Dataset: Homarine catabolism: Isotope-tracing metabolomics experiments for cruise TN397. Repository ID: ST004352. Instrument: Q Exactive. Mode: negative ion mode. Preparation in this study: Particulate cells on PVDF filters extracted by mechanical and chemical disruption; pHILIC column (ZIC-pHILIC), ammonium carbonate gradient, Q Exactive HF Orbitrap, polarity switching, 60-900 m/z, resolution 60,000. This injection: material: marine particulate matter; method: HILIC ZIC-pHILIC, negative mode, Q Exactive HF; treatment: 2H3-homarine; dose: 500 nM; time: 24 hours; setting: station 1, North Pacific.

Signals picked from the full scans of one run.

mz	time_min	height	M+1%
107.0352	21.82	3.8e5	-
122.0348	21.82	1.4e5	-
134.9808	21.82	1.4e5	-
148.0507	21.82	1.4e5	-
131.0354	21.82	1.2e5	-
163.0617	21.82	1.1e5	-
90.0086	21.82	1.1e5	-
118.0399	21.82	9.5e4	-
121.0509	21.82	8.1e4	-
107.0433	21.82	8.0e4	-
147.0668	21.82	6.3e4	-
149.0460	21.82	4.5e4	-
132.0557	21.83	2.5e5	-
61.0017	21.83	1.6e5	-
61.0088	21.85	1.2e5	-
145.0511	21.90	1.5e5	-
175.0618	21.90	7.0e4	-
96.0556	21.90	5.5e4	-
214.0803	21.91	9.5e4	-
61.0359	21.91	9.2e4	-
84.0191	21.91	3.9e4	-
61.9964	21.93	4.0e5	-
61.0268	21.93	8.6e4	-
214.9333	21.93	3.9e4	-
199.1699	22.01	5.1e4	-
61.0047	22.01	4.5e4	-
119.0241	22.01	4.4e4	-
122.0349	22.02	1.2e5	-
133.0509	22.02	1.0e5	-
131.0353	22.02	7.6e4	-
175.0617	22.02	4.2e4	-
110.0236	22.02	3.7e4	-
112.9844	22.04	4.8e4	-
227.0574	22.04	4.2e4	-
214.0810	22.16	9.5e4	-
143.0704	22.18	4.2e4	-
122.0349	22.19	2.1e5	-
136.0506	22.19	1.9e5	-
148.0507	22.19	1.8e5	-
145.0510	22.19	1.7e5	-
105.0447	22.19	1.5e5	-
163.0617	22.19	1.3e5	-
120.0556	22.19	1.2e5	-
93.0082	22.19	1.2e5	-
131.0354	22.19	1.2e5	-
118.0400	22.19	1.1e5	-
159.0667	22.19	7.5e4	-
157.0509	22.19	7.0e4	-
61.0041	22.19	6.6e4	-
69.0082	22.19	5.3e4	-
72.9919	22.19	5.1e4	-
177.0774	22.19	4.7e4	-
138.0300	22.19	4.0e4	-
90.0086	22.21	1.1e5	-
61.0265	22.21	7.4e4	-
119.0240	22.21	5.7e4	-
157.0112	22.21	5.0e4	-
61.0012	22.23	2.5e5	-
135.9441	22.30	2.2e5	-
61.0086	22.32	1.1e5	-
112.9844	22.35	4.5e4	-
82.0286	22.38	2.2e5	-
122.0348	22.38	2.2e5	-
98.0236	22.38	2.0e5	-
86.0235	22.38	1.7e5	-
107.0239	22.38	1.7e5	-
163.0618	22.38	1.5e5	-
131.0353	22.38	1.2e5	-
214.0802	22.38	8.1e4	-
140.0456	22.38	7.4e4	-
162.0665	22.38	7.3e4	-
149.0460	22.38	7.2e4	-
69.0082	22.38	7.2e4	-
112.0393	22.38	5.1e4	-
139.0503	22.38	4.7e4	-
115.0389	22.40	1.7e5	-
199.1699	22.40	4.1e4	-
227.0574	22.40	3.9e4	-
117.0182	22.41	7.0e4	-
174.9405	22.41	3.8e4	-
66.0084	22.43	1.4e5	-
61.0175	22.45	3.3e5	-
211.9116	22.45	5.6e4	-
61.0011	22.46	2.9e5	-
110.0236	22.46	4.3e4	-
214.0810	22.49	1.0e5	-
61.0269	22.52	7.9e4	-
138.0663	22.54	5.3e4	-
161.0459	22.54	4.9e4	-
117.0910	22.60	4.5e4	-
68.0242	22.62	3.9e4	-
211.9118	22.65	4.0e4	-
122.0349	22.67	1.9e5	-
65.9973	22.67	1.1e5	-
108.0192	22.67	1.1e5	-
131.0353	22.67	9.8e4	-
177.0775	22.67	3.9e4	-
144.0558	22.70	4.2e4	-
164.0457	22.70	4.1e4	-
146.0350	22.70	4.0e4	-
